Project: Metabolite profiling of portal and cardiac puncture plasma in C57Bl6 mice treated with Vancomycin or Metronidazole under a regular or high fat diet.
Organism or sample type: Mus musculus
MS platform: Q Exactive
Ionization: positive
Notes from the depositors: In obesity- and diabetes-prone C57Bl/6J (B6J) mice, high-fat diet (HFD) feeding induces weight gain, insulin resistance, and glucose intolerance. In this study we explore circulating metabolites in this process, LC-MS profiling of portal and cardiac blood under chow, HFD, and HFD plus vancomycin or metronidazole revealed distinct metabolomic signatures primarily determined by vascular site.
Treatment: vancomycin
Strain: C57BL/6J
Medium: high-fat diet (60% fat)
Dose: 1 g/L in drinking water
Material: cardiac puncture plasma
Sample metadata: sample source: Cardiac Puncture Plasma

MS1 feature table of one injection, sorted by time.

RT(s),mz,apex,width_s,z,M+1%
139,540.231,3.0e5,2,1,37
139,326.303,2.9e5,2,-,-
139,250.176,2.8e5,2,-,-
139,265.080,2.7e5,2,-,-
139,345.142,2.7e5,3,-,-
139,466.407,2.2e5,2,-,-
139,154.085,2.1e5,3,-,-
139,386.225,2.0e5,2,-,-
139,161.132,1.9e5,2,-,-
139,185.030,1.9e5,9,-,-
139,115.075,1.9e5,2,-,-
139,375.152,1.8e5,2,-,-
139,285.129,1.5e6,2,1,14
139,153.090,1.5e6,3,1,11
139,559.170,1.3e6,2,1,28
139,197.153,5.2e5,2,-,-
139,87.080,4.8e5,3,-,-
139,377.168,4.6e5,2,1,25
139,179.142,4.5e5,2,-,-
139,300.287,3.4e5,2,-,-
139,303.178,2.8e5,3,-,-
139,73.064,2.6e5,3,-,-
139,253.103,2.3e5,4,-,-
139,240.194,1.7e5,2,-,-
139,248.147,1.5e6,7,-,-
139,224.184,6.9e5,3,-,-
139,217.161,6.3e5,3,-,-
139,438.376,5.4e5,3,1,27
139,452.391,5.1e5,2,1,30
139,131.106,4.9e5,2,-,-
139,358.109,2.4e5,2,-,-
139,218.152,2.1e5,2,-,-
139,116.106,1.8e5,3,-,-
140,200.163,1.1e6,2,1,14
140,246.058,8.1e5,2,1,15
140,346.146,5.2e5,2,1,26
140,279.091,4.5e5,2,1,22
140,149.095,3.0e5,4,-,-
140,191.127,2.4e5,4,-,-
140,224.090,2.1e5,2,-,-
140,195.101,2.0e6,6,1,12
140,177.090,1.6e6,5,-,-
140,308.204,9.2e5,5,1,14
140,232.068,8.8e5,4,-,-
140,230.174,6.3e5,3,1,21
140,182.019,2.8e5,4,-,-
140,212.163,6.7e5,3,1,11
140,189.063,4.0e5,3,-,-
140,370.059,3.7e5,2,-,-
140,145.060,2.9e5,4,-,-
140,114.028,1.8e5,2,-,-
140,424.360,4.4e5,4,1,27
140,159.101,2.7e5,5,-,-
141,253.052,7.8e5,3,1,10
141,276.128,2.1e5,4,-,-
141,276.178,1.2e6,6,-,-
141,74.096,9.3e5,38,-,-
141,249.031,8.1e5,2,1,11
141,149.026,5.0e5,7,-,-
141,186.148,4.3e5,10,-,-
141,370.352,2.3e5,32,-,-
141,178.093,1.9e5,5,-,-
141,342.064,1.2e6,4,1,13
141,139.075,7.8e5,4,1,10
141,210.111,2.5e5,4,-,-
141,499.054,2.1e5,51,-,-
142,198.148,6.4e5,4,1,16
142,171.050,3.1e5,8,-,-
142,277.182,2.0e5,4,-,-
142,216.158,6.3e5,5,-,-
142,191.106,4.9e5,4,1,15
142,242.173,3.6e5,4,1,15
142,128.045,6.1e5,7,-,-
142,302.230,5.2e5,4,1,21
142,102.091,1.9e5,5,-,-
143,361.136,1.6e6,9,1,19
143,203.076,1.0e6,7,-,-
143,369.349,6.6e5,32,-,-
143,242.210,6.5e5,4,1,18
143,212.091,2.5e5,11,-,-
143,160.071,1.7e5,5,-,-
143,394.219,5.3e5,5,1,23
143,203.145,1.8e5,8,-,-
143,109.101,3.0e5,6,-,-
144,155.106,1.1e6,6,1,13
144,217.055,1.0e6,9,1,8
144,174.050,9.1e5,9,-,-
145,194.080,1.8e5,6,-,-
145,173.136,4.3e5,5,-,-
145,288.214,7.8e5,5,-,-
145,219.021,5.5e5,4,1,14
145,202.143,3.7e5,11,-,-
146,223.987,3.6e5,60,-,-
146,184.132,4.0e5,8,-,-
146,137.070,2.2e5,5,-,-
146,190.085,1.7e5,5,-,-
148,682.121,2.1e5,10,-,-
148,390.135,2.0e5,13,-,-
149,86.096,4.5e5,19,-,-
149,258.095,2.0e5,16,-,-
149,274.199,7.3e5,7,1,19
149,269.184,3.3e5,22,1,17
149,128.106,2.8e5,21,-,-
149,158.117,2.3e5,14,-,-
150,132.101,2.5e6,17,1,7
150,216.194,1.5e6,6,1,13
150,156.101,1.1e6,18,-,-
150,170.117,1.0e6,10,-,-
150,151.005,6.8e5,23,-,-
150,332.252,4.9e5,18,-,-
150,256.189,1.9e5,8,-,-
150,372.125,5.2e5,14,-,-
150,200.091,1.8e5,22,-,-
151,188.127,4.7e5,11,-,-
151,259.061,2.6e5,6,-,-
152,272.184,1.9e5,14,-,-
152,258.058,2.2e6,7,-,-
152,461.855,2.6e5,12,-,-
152,463.853,2.5e5,12,-,-
152,157.035,1.8e5,14,-,-
152,114.029,3.6e5,13,-,-
152,363.214,2.0e5,11,1,25
153,223.025,5.3e5,22,-,-
153,251.183,4.7e5,13,-,-
155,171.075,5.1e5,15,-,-
156,250.986,3.3e5,54,-,-
156,177.090,9.5e5,9,1,12
156,299.147,8.6e5,16,-,-
156,247.053,6.9e5,9,-,-
156,260.184,1.7e5,12,-,-
157,349.235,3.5e5,11,1,26
157,334.073,1.9e5,6,-,-
157,295.046,2.0e5,22,-,-
159,117.090,1.9e5,15,-,-
159,135.080,7.9e5,16,-,-
159,165.075,5.9e5,15,-,-
159,336.050,2.7e5,52,-,-
160,144.981,2.7e5,1,-,-
160,127.049,1.2e6,14,-,-
160,193.142,8.3e5,14,-,-
160,340.045,4.1e5,52,-,-
160,228.158,2.3e5,13,-,-
161,264.132,2.3e5,14,-,-
161,135.101,3.9e5,55,-,-
161,784.658,2.4e5,13,-,-
162,220.078,2.4e5,15,-,-
162,179.039,1.7e5,48,-,-
164,200.127,3.5e5,15,-,-
164,194.080,1.9e5,13,-,-
164,219.075,2.2e6,15,-,-
165,221.091,6.5e5,15,-,-
165,236.101,3.0e5,14,-,-
165,259.187,3.4e5,10,-,-
165,260.076,3.4e5,15,1,11
166,234.086,1.3e6,17,-,-
166,273.096,4.1e5,15,1,17
166,232.117,1.8e5,31,-,-
168,263.104,4.3e5,16,1,14
168,186.111,2.6e5,14,-,-
168,233.090,3.9e5,13,-,-
169,174.050,2.4e6,5,-,-
169,174.111,6.6e5,15,-,-
169,74.060,4.5e5,11,-,-
171,292.163,2.2e5,13,-,-
171,205.096,2.0e5,15,1,19
171,243.096,5.8e5,20,-,-
171,237.168,2.9e5,19,-,-
171,201.101,2.6e5,14,-,-
171,166.052,2.0e5,14,-,-
171,294.138,4.5e5,17,-,-
171,711.063,4.5e5,52,-,-
171,249.081,4.0e5,17,-,-
171,229.096,2.2e5,14,-,-
172,174.050,2.3e6,6,-,-
172,267.095,1.9e5,17,-,-
173,338.047,5.1e5,53,-,-
173,165.111,3.0e5,16,1,11
174,181.052,5.7e5,18,-,-
174,715.057,4.3e5,52,1,10
174,128.053,3.7e5,20,-,-
174,266.057,3.3e5,16,-,-
174,446.051,3.2e5,53,-,-
174,448.048,2.3e5,52,-,-
174,172.096,1.9e5,15,-,-
174,342.042,1.9e5,50,-,-
174,700.566,3.5e5,16,-,-
174,158.080,2.7e5,12,-,-
175,160.096,3.4e5,14,-,-
175,137.070,3.4e5,10,-,-
175,76.272,3.2e5,6,-,-
176,174.050,2.1e6,4,-,-
177,117.054,5.3e5,7,-,-
177,114.037,7.5e5,5,-,-
179,117.054,6.0e5,15,-,-
179,99.043,3.7e5,22,-,-
180,174.050,1.7e6,3,-,-
180,114.037,8.4e5,2,-,-
180,337.173,3.1e5,17,-,-
180,444.054,2.7e5,53,-,-
180,285.045,1.9e5,51,-,-
